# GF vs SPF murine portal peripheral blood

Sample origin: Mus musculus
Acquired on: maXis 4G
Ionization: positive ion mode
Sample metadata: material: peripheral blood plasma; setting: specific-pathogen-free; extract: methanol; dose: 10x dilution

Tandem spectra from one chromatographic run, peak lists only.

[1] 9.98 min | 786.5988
mass=786.5979, height=51
mass=784.5709, height=5
mass=783.5750, height=5
mass=519.7157, height=4
mass=356.9454, height=4
mass=353.2031, height=4
mass=291.8299, height=4
mass=280.1246, height=4
mass=223.1023, height=6
mass=184.0749, height=100
mass=184.0469, height=6
mass=146.9828, height=8
mass=125.0032, height=7
mass=86.0976, height=6

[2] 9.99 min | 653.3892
mass=653.3868, height=100
mass=617.4097, height=11
mass=555.1385, height=10
mass=443.2018, height=14
mass=430.9227, height=11
mass=407.3226, height=10
mass=385.1991, height=10
mass=323.2655, height=10
mass=303.1246, height=11
mass=275.8583, height=10
mass=221.0753, height=10
mass=184.0711, height=19
mass=153.0094, height=10
mass=137.0572, height=12

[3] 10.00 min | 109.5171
mass=107.0193, height=5
mass=105.0159, height=8
mass=100.9503, height=4
mass=99.9499, height=5
mass=99.0148, height=7
mass=98.0169, height=7
mass=96.0112, height=80
mass=88.0037, height=15
mass=87.0054, height=100
mass=86.0075, height=11
mass=84.0304, height=4
mass=82.9990, height=7
mass=78.0010, height=28
mass=77.8829, height=4

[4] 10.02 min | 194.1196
mass=194.1212, height=100
mass=188.9494, height=7
mass=173.9766, height=6
mass=170.9655, height=7
mass=169.9710, height=7
mass=169.9462, height=8
mass=152.9394, height=9
mass=151.9498, height=16
mass=135.0446, height=12
mass=131.9239, height=7
mass=131.0074, height=7
mass=127.9633, height=6
mass=116.9776, height=7
mass=111.9666, height=8

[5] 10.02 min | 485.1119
mass=485.1129, height=100
mass=441.2875, height=5
mass=438.7585, height=6
mass=393.2819, height=7
mass=295.1531, height=6
mass=251.1339, height=7
mass=228.0470, height=7
mass=194.9431, height=5
mass=189.0885, height=5
mass=184.0742, height=5
mass=155.0183, height=7
mass=151.0293, height=6
mass=135.0025, height=5
mass=101.0616, height=6

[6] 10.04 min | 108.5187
mass=99.9472, height=19
mass=98.0141, height=17
mass=97.9555, height=7
mass=96.0103, height=53
mass=95.9809, height=16
mass=87.0045, height=100
mass=86.0079, height=31
mass=81.9397, height=10
mass=78.0009, height=24

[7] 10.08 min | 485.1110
mass=485.1103, height=100
mass=396.3152, height=21
mass=381.1697, height=14
mass=362.3449, height=15
mass=290.9631, height=17
mass=237.2298, height=15
mass=235.0095, height=19
mass=209.0855, height=17
mass=203.9369, height=16
mass=180.0183, height=18
mass=179.1073, height=16
mass=169.0141, height=16
mass=161.9274, height=16
mass=83.0855, height=13

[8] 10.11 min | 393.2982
mass=393.2971, height=100
mass=379.7886, height=11
mass=375.9343, height=8
mass=372.0299, height=8
mass=368.2837, height=12
mass=360.2853, height=8
mass=334.9800, height=8
mass=331.2308, height=10
mass=289.0587, height=8
mass=192.9558, height=10
mass=177.0165, height=8
mass=173.0870, height=11
mass=145.0985, height=8
mass=140.9212, height=8

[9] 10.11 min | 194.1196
mass=194.1205, height=100
mass=179.0837, height=13
mass=171.9528, height=22
mass=165.9896, height=13
mass=165.0880, height=18
mass=161.9631, height=13
mass=153.9506, height=16
mass=151.9504, height=23
mass=135.0417, height=14
mass=131.0003, height=14
mass=116.9679, height=24
mass=108.9611, height=14
mass=107.0516, height=18
mass=97.0995, height=14

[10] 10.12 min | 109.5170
mass=105.0147, height=7
mass=99.9537, height=6
mass=99.0183, height=7
mass=97.0095, height=27
mass=96.0098, height=42
mass=95.0137, height=10
mass=94.0113, height=6
mass=90.9495, height=6
mass=89.0109, height=9
mass=88.0047, height=21
mass=87.0044, height=100
mass=86.0120, height=5
mass=78.0001, height=33
mass=77.0018, height=6

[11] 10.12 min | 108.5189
mass=105.0170, height=7
mass=98.0150, height=26
mass=97.0024, height=8
mass=96.0100, height=100
mass=95.0152, height=12
mass=89.0045, height=11
mass=87.0052, height=100
mass=86.0076, height=20
mass=82.9967, height=10
mass=80.9406, height=5
mass=78.0006, height=32
mass=76.9996, height=11

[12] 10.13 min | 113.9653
mass=113.9645, height=100
mass=111.0166, height=9
mass=109.0137, height=11
mass=101.0087, height=9
mass=100.9424, height=7
mass=100.0080, height=40
mass=92.0003, height=18
mass=91.0028, height=66
mass=90.9490, height=30
mass=90.0011, height=10
mass=89.9519, height=8
mass=82.9982, height=17

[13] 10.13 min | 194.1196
mass=194.1191, height=100
mass=185.1264, height=8
mass=164.9616, height=7
mass=160.0924, height=9
mass=154.9361, height=8
mass=152.9368, height=18
mass=149.9638, height=6
mass=138.0676, height=10
mass=135.1164, height=8
mass=135.0476, height=14
mass=131.9521, height=6
mass=119.9625, height=8
mass=107.9556, height=8
mass=105.9674, height=7

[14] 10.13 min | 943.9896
mass=943.9919, height=100
mass=844.9815, height=14
mass=808.8433, height=16
mass=638.6493, height=16
mass=578.2450, height=12
mass=572.8613, height=12
mass=520.7465, height=13
mass=480.5721, height=13
mass=446.9191, height=12
mass=418.0636, height=16
mass=417.0935, height=15
mass=202.1279, height=12
mass=180.9621, height=16
mass=170.8933, height=12

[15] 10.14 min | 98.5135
mass=97.0098, height=50
mass=96.0100, height=100
mass=88.0254, height=13
mass=88.0052, height=12
mass=87.0053, height=58
mass=85.9437, height=14
mass=81.9375, height=8
mass=78.9976, height=13
mass=77.9994, height=13

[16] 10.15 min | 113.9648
mass=113.9653, height=100
mass=108.9599, height=11
mass=107.0135, height=15
mass=103.0218, height=15
mass=100.0328, height=5
mass=100.0066, height=26
mass=99.0098, height=21
mass=93.0004, height=15
mass=91.0002, height=16
mass=90.9457, height=26
mass=90.0025, height=12
mass=89.9415, height=9
mass=86.9957, height=13
mass=81.9949, height=20

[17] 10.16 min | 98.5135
mass=97.0106, height=12
mass=96.0096, height=40
mass=95.0119, height=8
mass=87.0045, height=100
mass=80.9428, height=4
mass=79.0009, height=14

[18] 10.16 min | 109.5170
mass=105.0188, height=8
mass=99.0157, height=22
mass=98.0145, height=10
mass=97.0084, height=5
mass=96.0107, height=40
mass=95.9688, height=7
mass=88.0238, height=5
mass=88.0044, height=14
mass=87.0052, height=100
mass=86.0091, height=13
mass=83.9981, height=4
mass=78.9987, height=4
mass=78.0002, height=20
mass=77.0024, height=4

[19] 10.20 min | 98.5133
mass=97.0104, height=92
mass=96.0091, height=73
mass=88.0055, height=44
mass=87.0395, height=10
mass=87.0045, height=100
mass=86.0050, height=18
mass=85.0542, height=12
mass=78.0021, height=46

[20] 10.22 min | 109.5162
mass=106.0162, height=9
mass=99.0140, height=10
mass=98.0153, height=18
mass=97.0107, height=41
mass=96.0104, height=73
mass=95.0110, height=6
mass=88.0047, height=22
mass=87.0057, height=100
mass=86.8694, height=6
mass=86.0067, height=19
mass=83.9976, height=10
mass=82.9980, height=11
mass=78.9995, height=12
mass=77.9992, height=29

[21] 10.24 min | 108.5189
mass=105.0104, height=5
mass=100.9446, height=15
mass=98.0137, height=19
mass=97.0123, height=24
mass=96.0109, height=64
mass=95.0138, height=38
mass=87.0048, height=100
mass=86.0080, height=17
mass=83.0666, height=12
mass=82.9969, height=49
mass=80.0335, height=14
mass=77.9995, height=67

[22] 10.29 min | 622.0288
mass=622.0277, height=100
mass=558.0081, height=2
mass=540.0059, height=11
mass=477.9915, height=5
mass=475.9909, height=4
mass=415.9737, height=2
mass=393.9720, height=5
mass=351.9613, height=2
mass=331.9500, height=4
mass=289.9447, height=4
mass=287.9514, height=3
mass=269.9349, height=3
mass=245.9388, height=5
mass=232.9231, height=3

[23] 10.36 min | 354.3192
mass=354.3197, height=46
mass=349.3131, height=23
mass=332.3047, height=24
mass=331.3036, height=100
mass=314.3025, height=8
mass=313.2921, height=22
mass=147.0870, height=17
mass=131.0880, height=8
mass=117.0745, height=8
mass=113.0817, height=12
mass=99.0651, height=7
mass=89.0422, height=8
mass=77.0083, height=11
mass=75.0281, height=20

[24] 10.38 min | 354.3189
mass=354.3194, height=43
mass=349.3079, height=6
mass=333.2969, height=6
mass=332.3076, height=26
mass=331.3029, height=100
mass=321.0706, height=6
mass=314.2928, height=11
mass=313.2902, height=23
mass=295.2812, height=7
mass=147.0842, height=6
mass=99.0642, height=14
mass=85.0470, height=10
mass=77.0059, height=11
mass=75.0261, height=6

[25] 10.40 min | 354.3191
mass=354.3188, height=31
mass=350.3131, height=7
mass=349.3140, height=20
mass=332.3077, height=51
mass=331.3035, height=100
mass=314.2891, height=8
mass=313.2946, height=27
mass=131.0916, height=20
mass=117.0733, height=9
mass=111.0639, height=17
mass=99.0623, height=16
mass=95.0155, height=8
mass=77.0061, height=12
mass=75.0277, height=16

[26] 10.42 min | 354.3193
mass=354.3194, height=20
mass=349.3175, height=12
mass=332.3040, height=25
mass=331.3045, height=100
mass=313.2982, height=11
mass=196.0324, height=7
mass=131.0877, height=6
mass=123.0419, height=10
mass=111.0624, height=12
mass=97.1054, height=6
mass=97.0466, height=10
mass=95.0204, height=8
mass=77.0069, height=24
mass=75.0273, height=12

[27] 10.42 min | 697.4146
mass=697.4085, height=100
mass=513.0054, height=15
mass=441.1054, height=15
mass=429.3297, height=16
mass=414.7811, height=15
mass=400.2657, height=20
mass=381.1388, height=17
mass=287.1099, height=17
mass=273.1174, height=15
mass=240.0635, height=20
mass=237.1034, height=15
mass=222.1216, height=18
mass=132.9926, height=18
mass=81.0369, height=17

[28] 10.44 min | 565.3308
mass=565.3325, height=100
mass=516.6877, height=15
mass=503.6992, height=13
mass=403.9066, height=14
mass=339.2337, height=12
mass=326.1689, height=14
mass=267.2758, height=15
mass=265.0542, height=13
mass=246.9759, height=12
mass=209.0869, height=12
mass=151.1523, height=12
mass=124.0828, height=16
mass=121.0631, height=13
mass=119.0995, height=12

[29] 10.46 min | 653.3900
mass=653.3821, height=100
mass=497.1569, height=11
mass=447.1718, height=11
mass=423.3297, height=12
mass=377.2345, height=12
mass=331.1363, height=12
mass=325.2595, height=11
mass=275.0666, height=13
mass=269.1386, height=11
mass=227.1250, height=11
mass=227.0925, height=17
mass=179.0735, height=15
mass=139.0387, height=14
mass=131.0715, height=11

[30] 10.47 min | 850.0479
mass=850.0449, height=20
mass=809.0025, height=20
mass=808.0005, height=100
mass=645.9954, height=6
mass=563.9664, height=8
mass=514.6199, height=6
mass=247.9638, height=5
mass=228.0379, height=5
mass=199.0575, height=6
mass=185.0791, height=6
mass=184.0699, height=11
mass=165.9399, height=5
mass=160.9960, height=6
mass=85.0303, height=6

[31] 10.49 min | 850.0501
mass=850.0496, height=21
mass=810.0073, height=9
mass=809.0057, height=25
mass=808.0020, height=100
mass=299.9286, height=6
mass=283.1494, height=5
mass=254.9725, height=5
mass=249.8991, height=5
mass=237.9744, height=5
mass=227.9266, height=6
mass=179.1463, height=5
mass=137.0600, height=5
mass=135.9776, height=5
mass=104.1107, height=5

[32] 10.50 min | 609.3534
mass=585.1297, height=58
mass=529.1617, height=60
mass=516.8718, height=60
mass=509.0584, height=58
mass=431.1367, height=56
mass=347.1683, height=68
mass=337.2062, height=100
mass=331.9167, height=58
mass=283.9404, height=66
mass=251.0489, height=82
mass=228.9291, height=60
mass=205.1939, height=61
mass=185.0115, height=69
mass=183.0269, height=58

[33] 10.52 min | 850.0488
mass=850.0494, height=11
mass=810.0414, height=7
mass=809.0085, height=16
mass=807.9999, height=100
mass=675.9975, height=9
mass=563.9600, height=6
mass=543.9752, height=21
mass=332.9599, height=7
mass=325.2672, height=6
mass=265.9625, height=6
mass=230.9282, height=7
mass=227.9308, height=7
mass=184.0761, height=7
mass=131.0779, height=7

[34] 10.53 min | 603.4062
mass=603.4050, height=100
mass=601.4965, height=15
mass=506.3404, height=9
mass=413.2146, height=11
mass=388.8106, height=9
mass=329.1541, height=10
mass=277.2139, height=10
mass=266.8658, height=9
mass=253.0845, height=9
mass=221.0943, height=12
mass=201.0097, height=18
mass=137.0088, height=11
mass=121.0649, height=17
mass=119.0844, height=11

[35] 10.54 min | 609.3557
mass=609.3537, height=100
mass=538.1654, height=10
mass=537.2687, height=11
mass=532.3888, height=10
mass=480.7076, height=9
mass=428.9688, height=9
mass=399.7801, height=17
mass=378.8441, height=9
mass=375.1162, height=10
mass=365.0836, height=9
mass=285.1418, height=16
mass=235.7911, height=13
mass=179.0724, height=17
mass=165.9246, height=10

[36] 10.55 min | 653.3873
mass=653.3939, height=100
mass=650.5965, height=17
mass=630.9306, height=16
mass=542.2556, height=21
mass=434.0135, height=16
mass=425.1140, height=19
mass=421.2652, height=18
mass=342.8662, height=15
mass=321.1723, height=18
mass=302.9404, height=16
mass=292.9459, height=17
mass=252.0932, height=17
mass=232.8939, height=15
mass=137.1322, height=17

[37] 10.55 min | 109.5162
mass=106.0167, height=28
mass=105.0162, height=6
mass=99.0143, height=4
mass=98.0161, height=16
mass=97.0122, height=30
mass=96.0090, height=36
mass=88.0053, height=49
mass=87.0054, height=100
mass=81.9991, height=5
mass=81.9383, height=2
mass=78.9996, height=5
mass=77.9995, height=15
mass=77.0011, height=2

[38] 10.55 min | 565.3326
mass=565.3348, height=100
mass=506.2445, height=14
mass=420.2839, height=18
mass=403.3455, height=13
mass=403.2345, height=17
mass=400.2618, height=29
mass=364.9911, height=14
mass=272.8900, height=14
mass=263.1243, height=13
mass=211.0023, height=14
mass=184.9307, height=13
mass=170.0577, height=13
mass=168.1061, height=13
mass=111.0787, height=15

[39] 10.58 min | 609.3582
mass=609.3595, height=100
mass=545.9660, height=12
mass=521.1031, height=10
mass=518.9490, height=12
mass=434.2440, height=10
mass=409.7358, height=10
mass=345.2698, height=12
mass=327.9814, height=10
mass=268.7829, height=12
mass=128.0145, height=10
mass=123.0398, height=13
mass=111.1154, height=10
mass=81.0329, height=22
mass=80.9491, height=14

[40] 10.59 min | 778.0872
mass=774.5927, height=35
mass=693.9886, height=63
mass=597.2332, height=15
mass=596.6564, height=15
mass=594.2301, height=14
mass=328.9720, height=13
mass=264.2776, height=13
mass=243.9480, height=13
mass=215.9720, height=23
mass=213.1496, height=14
mass=184.0753, height=100
mass=146.9838, height=38
mass=124.9988, height=23
mass=103.0146, height=13

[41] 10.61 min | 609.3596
mass=609.3574, height=100
mass=572.7271, height=10
mass=549.8521, height=11
mass=547.0740, height=9
mass=505.3285, height=15
mass=422.1468, height=9
mass=395.2256, height=14
mass=359.1649, height=15
mass=328.9310, height=9
mass=267.0099, height=13
mass=250.7961, height=16
mass=211.1061, height=13
mass=170.0579, height=9
mass=125.0675, height=9

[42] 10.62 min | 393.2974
mass=393.2970, height=100
mass=391.2797, height=17
mass=353.2757, height=19
mass=350.2831, height=15
mass=317.1247, height=13
mass=281.1717, height=12
mass=273.1407, height=13
mass=264.0506, height=13
mass=263.1233, height=12
mass=251.0738, height=12
mass=247.0948, height=13
mass=226.9384, height=12
mass=147.0064, height=16
mass=116.9849, height=12

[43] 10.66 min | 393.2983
mass=393.2969, height=100
mass=391.3142, height=6
mass=375.1479, height=6
mass=369.2847, height=11
mass=359.2877, height=9
mass=353.2932, height=12
mass=349.0753, height=7
mass=311.8782, height=7
mass=281.1819, height=9
mass=278.9187, height=6
mass=267.1583, height=8
mass=264.2687, height=6
mass=239.0450, height=6
mass=154.9694, height=9

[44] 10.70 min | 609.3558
mass=609.3588, height=100
mass=592.3282, height=11
mass=422.7904, height=17
mass=401.2582, height=11
mass=387.9811, height=10
mass=351.1652, height=10
mass=336.1050, height=10
mass=303.3031, height=14
mass=281.0530, height=10
mass=260.9742, height=10
mass=231.0693, height=11
mass=218.9808, height=11
mass=188.9703, height=10
mass=111.0716, height=17

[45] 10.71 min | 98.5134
mass=97.0116, height=68
mass=96.0108, height=89
mass=94.0004, height=15
mass=88.0052, height=48
mass=87.0049, height=100
mass=86.0061, height=14
mass=78.9998, height=17
mass=78.0032, height=16

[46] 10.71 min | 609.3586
mass=609.3530, height=100
mass=607.4098, height=9
mass=439.9690, height=7
mass=430.0647, height=8
mass=393.3145, height=9
mass=345.1559, height=7
mass=315.8803, height=7
mass=285.0062, height=7
mass=282.0939, height=9
mass=273.1635, height=8
mass=223.9853, height=9
mass=197.0784, height=7
mass=103.0855, height=7
mass=97.0693, height=8

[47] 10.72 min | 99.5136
mass=98.0073, height=51
mass=97.0104, height=100
mass=96.0070, height=33
mass=92.9475, height=15
mass=89.1063, height=25
mass=89.0044, height=39
mass=88.0052, height=27
mass=87.0060, height=97
mass=83.9989, height=15
mass=80.9362, height=11
mass=79.0042, height=35

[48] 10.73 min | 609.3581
mass=609.3506, height=100
mass=589.3668, height=8
mass=570.0248, height=8
mass=557.0486, height=8
mass=548.4062, height=8
mass=547.3496, height=10
mass=534.7346, height=8
mass=433.0379, height=8
mass=311.1361, height=9
mass=307.0763, height=10
mass=299.0535, height=8
mass=237.0722, height=10
mass=169.0296, height=8
mass=152.1490, height=8

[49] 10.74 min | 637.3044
mass=637.3007, height=100
mass=634.4686, height=6
mass=587.5344, height=6
mass=582.2391, height=14
mass=581.2482, height=31
mass=525.1793, height=30
mass=469.1182, height=10
mass=394.0840, height=7
mass=393.0829, height=18
mass=337.0222, height=44
mass=295.1089, height=6
mass=159.0847, height=6
mass=147.1218, height=6
mass=123.0798, height=7

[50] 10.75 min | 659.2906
mass=659.2867, height=100
mass=635.3790, height=16
mass=621.5354, height=14
mass=494.7438, height=16
mass=493.3457, height=13
mass=331.1568, height=14
mass=327.0838, height=16
mass=243.0339, height=13
mass=215.1198, height=13
mass=175.1106, height=12
mass=159.9655, height=14
mass=143.0780, height=13
mass=136.0608, height=16
mass=80.9492, height=25

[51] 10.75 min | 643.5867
mass=643.5895, height=100
mass=392.3065, height=19
mass=391.3050, height=34
mass=389.2760, height=17
mass=271.0809, height=21
mass=209.0883, height=17
mass=197.0759, height=27
mass=195.0936, height=19
mass=171.0091, height=27
mass=155.0214, height=28
mass=153.0056, height=50
mass=139.0029, height=18
mass=137.0091, height=73
mass=121.0097, height=18

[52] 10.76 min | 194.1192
mass=194.1204, height=100
mass=188.9715, height=9
mass=184.9888, height=15
mass=154.9655, height=11
mass=153.9408, height=6
mass=152.9386, height=14
mass=151.9259, height=9
mass=140.9526, height=9
mass=137.0579, height=10
mass=137.0268, height=18
mass=135.0476, height=11
mass=133.9742, height=9
mass=125.9620, height=7
mass=97.9932, height=8

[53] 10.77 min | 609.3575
mass=609.3546, height=100
mass=573.1265, height=6
mass=464.8900, height=6
mass=437.2166, height=6
mass=435.3582, height=8
mass=265.8216, height=5
mass=237.1170, height=6
mass=221.1142, height=8
mass=218.9364, height=6
mass=213.1136, height=6
mass=165.0554, height=5
mass=134.9952, height=6
mass=119.0873, height=7
mass=99.1237, height=7

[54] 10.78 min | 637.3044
mass=637.3030, height=100
mass=581.2350, height=51
mass=570.8990, height=19
mass=525.1856, height=14
mass=337.0268, height=36
mass=329.0679, height=20
mass=306.6776, height=15
mass=235.1286, height=14
mass=192.1065, height=17
mass=181.0536, height=15
mass=165.0697, height=15
mass=161.0596, height=16
mass=159.9665, height=15
mass=81.0341, height=14

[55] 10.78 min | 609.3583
mass=609.3599, height=100
mass=568.2985, height=8
mass=471.5719, height=8
mass=411.0133, height=14
mass=355.0681, height=10
mass=313.1388, height=9
mass=301.1259, height=13
mass=291.1086, height=9
mass=258.0326, height=9
mass=256.0718, height=8
mass=251.8694, height=9
mass=228.9560, height=10
mass=197.0793, height=11
mass=115.0757, height=12

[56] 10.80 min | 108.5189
mass=100.0149, height=15
mass=98.9908, height=6
mass=98.0147, height=42
mass=95.0128, height=10
mass=94.0125, height=16
mass=90.9489, height=10
mass=88.0078, height=11
mass=87.0052, height=100
mass=86.0069, height=9
mass=82.9439, height=9
mass=80.9418, height=7
mass=78.0016, height=12

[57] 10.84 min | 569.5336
mass=569.5341, height=100
mass=567.3594, height=14
mass=567.2628, height=13
mass=566.3308, height=32
mass=549.5481, height=16
mass=534.7720, height=14
mass=501.7670, height=14
mass=437.7708, height=15
mass=341.1681, height=14
mass=267.1242, height=18
mass=211.0949, height=13
mass=207.1369, height=16
mass=99.0681, height=13
mass=81.0313, height=14

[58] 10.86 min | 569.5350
mass=569.5294, height=100
mass=567.3343, height=24
mass=566.3423, height=30
mass=491.2243, height=18
mass=417.2260, height=21
mass=414.2716, height=17
mass=404.1356, height=17
mass=314.0110, height=15
mass=269.1306, height=18
mass=253.9783, height=19
mass=135.0832, height=15
mass=117.0718, height=17
mass=113.0792, height=20
mass=111.0799, height=16

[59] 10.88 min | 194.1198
mass=194.1188, height=100
mass=170.9118, height=10
mass=169.9667, height=12
mass=167.0749, height=14
mass=163.9756, height=13
mass=154.9673, height=8
mass=151.9694, height=14
mass=151.9376, height=8
mass=136.0402, height=4
mass=135.0459, height=51
mass=119.0911, height=16
mass=116.9660, height=10
mass=109.9472, height=10
mass=107.9625, height=10

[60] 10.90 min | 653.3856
mass=653.3849, height=100
mass=596.4974, height=10
mass=576.9144, height=10
mass=427.2506, height=10
mass=403.7568, height=9
mass=386.8869, height=10
mass=361.8027, height=10
mass=283.1228, height=10
mass=280.1526, height=10
mass=222.1166, height=10
mass=161.0078, height=11
mass=138.0614, height=9
mass=98.9081, height=9
mass=83.0098, height=9

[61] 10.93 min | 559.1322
mass=559.1308, height=100
mass=485.7670, height=4
mass=475.7143, height=4
mass=393.1042, height=3
mass=374.1187, height=5
mass=358.0632, height=3
mass=357.1443, height=3
mass=356.0641, height=4
mass=300.0572, height=5
mass=298.1421, height=6
mass=207.0321, height=5
mass=159.1228, height=4
mass=147.0849, height=3
mass=102.0678, height=4

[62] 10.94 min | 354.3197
mass=354.3195, height=27
mass=349.3136, height=13
mass=332.3050, height=30
mass=331.3045, height=100
mass=313.2916, height=26
mass=131.0886, height=17
mass=113.0782, height=8
mass=111.0629, height=7
mass=103.0583, height=15
mass=101.0444, height=7
mass=89.0421, height=9
mass=85.0480, height=7
mass=77.0072, height=17
mass=75.0274, height=14

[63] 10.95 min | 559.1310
mass=559.1314, height=100
mass=557.3796, height=3
mass=557.2867, height=2
mass=554.8083, height=2
mass=373.1080, height=5
mass=372.1049, height=2
mass=371.0965, height=4
mass=358.0749, height=4
mass=357.0728, height=5
mass=286.0117, height=3
mass=225.0722, height=5
mass=224.0677, height=2
mass=209.0951, height=2
mass=114.0691, height=2

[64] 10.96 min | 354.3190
mass=354.3199, height=65
mass=349.3166, height=7
mass=333.3195, height=7
mass=332.3053, height=25
mass=331.3013, height=100
mass=313.2903, height=39
mass=295.2791, height=10
mass=153.1696, height=7
mass=147.0857, height=13
mass=131.0902, height=18
mass=113.0796, height=11
mass=99.0643, height=16
mass=95.0189, height=8
mass=75.0262, height=10

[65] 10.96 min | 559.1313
mass=559.1315, height=100
mass=557.2921, height=4
mass=497.3880, height=3
mass=478.3585, height=3
mass=373.0982, height=5
mass=357.0716, height=5
mass=356.0620, height=4
mass=355.0712, height=5
mass=299.0699, height=5
mass=298.0931, height=5
mass=281.1451, height=4
mass=225.0591, height=5
mass=224.0737, height=3
mass=151.0439, height=4

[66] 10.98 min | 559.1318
mass=559.1318, height=100
mass=557.4092, height=5
mass=556.3377, height=5
mass=511.2293, height=5
mass=478.3455, height=6
mass=374.0915, height=6
mass=373.1031, height=6
mass=357.0788, height=9
mass=341.1572, height=6
mass=330.1598, height=5
mass=301.0703, height=5
mass=299.1112, height=6
mass=287.0026, height=5
mass=227.0406, height=8

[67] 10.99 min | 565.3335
mass=565.3362, height=100
mass=563.3191, height=12
mass=562.1365, height=23
mass=525.4092, height=15
mass=486.7800, height=15
mass=393.1071, height=12
mass=247.2431, height=10
mass=231.0831, height=11
mass=221.1179, height=12
mass=191.9864, height=11
mass=181.0828, height=16
mass=167.1471, height=11
mass=123.0816, height=12
mass=90.0654, height=10

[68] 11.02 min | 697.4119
mass=697.4160, height=100
mass=681.4949, height=9
mass=398.9790, height=10
mass=386.2306, height=8
mass=375.1592, height=8
mass=310.0754, height=10
mass=301.2681, height=9
mass=248.9136, height=10
mass=242.8338, height=9
mass=224.0056, height=8
mass=139.0758, height=8
mass=137.0577, height=8
mass=121.0152, height=8
mass=100.0923, height=10

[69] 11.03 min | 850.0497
mass=850.0591, height=28
mass=809.0005, height=31
mass=807.9995, height=100
mass=693.9911, height=6
mass=543.9587, height=11
mass=523.9532, height=8
mass=385.9496, height=7
mass=359.9580, height=7
mass=338.1638, height=6
mass=319.9306, height=10
mass=270.0490, height=5
mass=245.9378, height=5
mass=205.1085, height=5
mass=184.0734, height=20

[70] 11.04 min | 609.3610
mass=609.3553, height=100
mass=469.1637, height=7
mass=358.8614, height=7
mass=339.1371, height=7
mass=308.0119, height=7
mass=299.0325, height=8
mass=297.1371, height=7
mass=295.1556, height=12
mass=254.1476, height=7
mass=217.0018, height=7
mass=195.0621, height=9
mass=155.0367, height=7
mass=147.0485, height=7
mass=80.9479, height=7

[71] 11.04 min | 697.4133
mass=697.4114, height=100
mass=695.3963, height=12
mass=329.0340, height=12
mass=324.7479, height=11
mass=323.2285, height=10
mass=257.1295, height=12
mass=234.1210, height=13
mass=233.1944, height=13
mass=198.9678, height=10
mass=197.9152, height=10
mass=191.0065, height=11
mass=184.0760, height=16
mass=111.0802, height=11
mass=80.0649, height=11

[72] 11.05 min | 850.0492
mass=850.0531, height=31
mass=809.0045, height=44
mass=807.9965, height=100
mass=693.9869, height=12
mass=568.5486, height=8
mass=563.9677, height=11
mass=534.9695, height=7
mass=523.9522, height=11
mass=396.1762, height=7
mass=278.8947, height=7
mass=247.9347, height=8
mass=225.9299, height=11
mass=184.0703, height=12
mass=155.0002, height=7

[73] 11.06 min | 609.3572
mass=609.3558, height=100
mass=509.7768, height=10
mass=479.2415, height=13
mass=444.8290, height=8
mass=439.2755, height=8
mass=406.3125, height=8
mass=339.1924, height=8
mass=299.2611, height=10
mass=271.1190, height=9
mass=255.1180, height=8
mass=170.0411, height=8
mass=169.0302, height=9
mass=150.1323, height=8
mass=137.0638, height=13

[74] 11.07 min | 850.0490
mass=850.0416, height=22
mass=817.1876, height=6
mass=809.0014, height=28
mass=808.0021, height=100
mass=704.5861, height=7
mass=675.9661, height=10
mass=543.9617, height=8
mass=297.1321, height=8
mass=248.9139, height=10
mass=246.9191, height=12
mass=227.9258, height=8
mass=184.0714, height=16
mass=166.0318, height=6
mass=107.0479, height=7

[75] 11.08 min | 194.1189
mass=194.1204, height=100
mass=188.9606, height=14
mass=170.9280, height=13
mass=154.9324, height=16
mass=152.9414, height=21
mass=149.0129, height=11
mass=140.9529, height=15
mass=134.1068, height=21
mass=133.1033, height=16
mass=125.9641, height=13
mass=108.9676, height=16
mass=106.0675, height=4
mass=85.1070, height=9

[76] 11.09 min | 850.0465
mass=850.0486, height=12
mass=836.8026, height=4
mass=810.0050, height=4
mass=809.0065, height=21
mass=808.0087, height=100
mass=675.9839, height=9
mass=655.9673, height=5
mass=463.0071, height=4
mass=299.9314, height=4
mass=293.9824, height=4
mass=227.9288, height=6
mass=186.9428, height=4
mass=184.0776, height=10
mass=175.9893, height=8

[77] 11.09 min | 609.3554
mass=609.3608, height=100
mass=594.3160, height=7
mass=550.1375, height=9
mass=514.4019, height=6
mass=444.7967, height=7
mass=321.2030, height=9
mass=305.1311, height=6
mass=251.1316, height=8
mass=246.0779, height=9
mass=241.0392, height=7
mass=233.1173, height=7
mass=223.0977, height=12
mass=209.0245, height=8
mass=181.0823, height=6

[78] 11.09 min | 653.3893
mass=653.3962, height=100
mass=613.8629, height=14
mass=527.4182, height=13
mass=391.0956, height=14
mass=338.2552, height=16
mass=269.0924, height=12
mass=251.1402, height=17
mass=247.2094, height=15
mass=205.0333, height=12
mass=193.0509, height=12
mass=170.0517, height=15
mass=164.9304, height=12
mass=164.1110, height=14
mass=81.0750, height=12

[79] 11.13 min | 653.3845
mass=653.3859, height=100
mass=487.7688, height=10
mass=401.1048, height=11
mass=350.8005, height=9
mass=190.8909, height=11
mass=185.0125, height=12
mass=170.0551, height=10
mass=165.1440, height=9
mass=163.0739, height=9
mass=149.1342, height=10
mass=138.0650, height=8
mass=137.0647, height=14
mass=117.0416, height=9
mass=80.9489, height=9

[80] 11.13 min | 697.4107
mass=697.4204, height=100
mass=695.3516, height=18
mass=491.9454, height=16
mass=487.2502, height=15
mass=484.2554, height=13
mass=338.8203, height=12
mass=279.7006, height=15
mass=253.1423, height=15
mass=233.0481, height=12
mass=227.0957, height=12
mass=184.0701, height=15
mass=131.0851, height=12
mass=113.0608, height=14
mass=101.0611, height=12

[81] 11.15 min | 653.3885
mass=653.3835, height=100
mass=637.4138, height=8
mass=559.8437, height=11
mass=379.1771, height=8
mass=282.0538, height=7
mass=271.1272, height=10
mass=255.0970, height=9
mass=244.8750, height=9
mass=242.0322, height=8
mass=231.0206, height=13
mass=184.0743, height=7
mass=165.0922, height=7
mass=123.0816, height=9
mass=87.0442, height=7

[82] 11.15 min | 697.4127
mass=697.4104, height=100
mass=603.1770, height=9
mass=552.2895, height=9
mass=453.2539, height=8
mass=445.2255, height=10
mass=385.2020, height=11
mass=382.0748, height=8
mass=351.1912, height=9
mass=311.2944, height=8
mass=268.8013, height=12
mass=227.1290, height=10
mass=211.0968, height=9
mass=109.1094, height=9
mass=103.0771, height=9

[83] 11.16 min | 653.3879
mass=653.3887, height=100
mass=555.0301, height=8
mass=430.3278, height=7
mass=379.2729, height=7
mass=323.2559, height=10
mass=312.8491, height=6
mass=307.1476, height=8
mass=283.1154, height=8
mass=264.8911, height=8
mass=234.9856, height=8
mass=223.0373, height=8
mass=191.0663, height=8
mass=169.0404, height=8
mass=96.0566, height=7

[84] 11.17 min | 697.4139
mass=697.4147, height=100
mass=695.3622, height=10
mass=593.3147, height=10
mass=419.1806, height=10
mass=379.2609, height=10
mass=341.1555, height=11
mass=325.1641, height=17
mass=315.1738, height=15
mass=309.1336, height=14
mass=246.1682, height=15
mass=223.0972, height=13
mass=212.0998, height=11
mass=174.0977, height=11
mass=149.1371, height=11

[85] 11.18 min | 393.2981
mass=393.2975, height=100
mass=391.1793, height=24
mass=353.2791, height=25
mass=350.2748, height=20
mass=265.1388, height=11
mass=233.0808, height=12
mass=226.0799, height=12
mass=221.1531, height=12
mass=203.1472, height=15
mass=200.1098, height=16
mass=184.0755, height=20
mass=181.0151, height=12
mass=133.1015, height=12
mass=124.1205, height=11

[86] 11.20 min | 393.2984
mass=393.3006, height=100
mass=370.7792, height=13
mass=348.8857, height=8
mass=333.1629, height=8
mass=319.1522, height=8
mass=317.1213, height=8
mass=227.0619, height=8
mass=225.0661, height=9
mass=184.0694, height=10
mass=154.9872, height=8
mass=149.0298, height=10
mass=147.0911, height=11
mass=85.0273, height=8
mass=80.9475, height=19

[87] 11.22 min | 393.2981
mass=393.2975, height=100
mass=391.2798, height=11
mass=391.1909, height=10
mass=368.2862, height=20
mass=356.1693, height=14
mass=353.2840, height=12
mass=333.1321, height=16
mass=250.2522, height=13
mass=242.1465, height=10
mass=227.1068, height=9
mass=223.0892, height=9
mass=184.0731, height=23
mass=157.0065, height=14
mass=83.0812, height=11

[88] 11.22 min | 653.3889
mass=653.3840, height=100
mass=651.3105, height=13
mass=650.4291, height=10
mass=571.9390, height=9
mass=542.0659, height=11
mass=457.1369, height=10
mass=431.0262, height=9
mass=337.2086, height=9
mass=337.1184, height=10
mass=329.9550, height=9
mass=255.1475, height=10
mass=252.1313, height=10
mass=196.0574, height=10
mass=99.0836, height=9

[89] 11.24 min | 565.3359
mass=565.3298, height=100
mass=563.3464, height=13
mass=543.3265, height=10
mass=403.0400, height=10
mass=399.7750, height=11
mass=398.8321, height=10
mass=368.2771, height=10
mass=352.1817, height=10
mass=343.2769, height=12
mass=296.1180, height=10
mass=219.1403, height=14
mass=125.1327, height=10
mass=125.0580, height=13
mass=101.0639, height=13

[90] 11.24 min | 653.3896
mass=653.3909, height=100
mass=577.0280, height=10
mass=351.1819, height=12
mass=260.8148, height=11
mass=257.0805, height=12
mass=233.1135, height=11
mass=226.9645, height=10
mass=222.8837, height=10
mass=214.0179, height=10
mass=184.0757, height=33
mass=170.0537, height=10
mass=142.0771, height=12
mass=108.0898, height=12
mass=83.0215, height=11

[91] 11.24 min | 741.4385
mass=741.4389, height=100
mass=479.3311, height=20
mass=445.3001, height=20
mass=422.7851, height=18
mass=413.8287, height=22
mass=407.8393, height=14
mass=403.1898, height=14
mass=357.2306, height=16
mass=256.0149, height=15
mass=213.0060, height=14
mass=184.0714, height=24
mass=179.0337, height=16
mass=139.0613, height=19
mass=123.0469, height=22
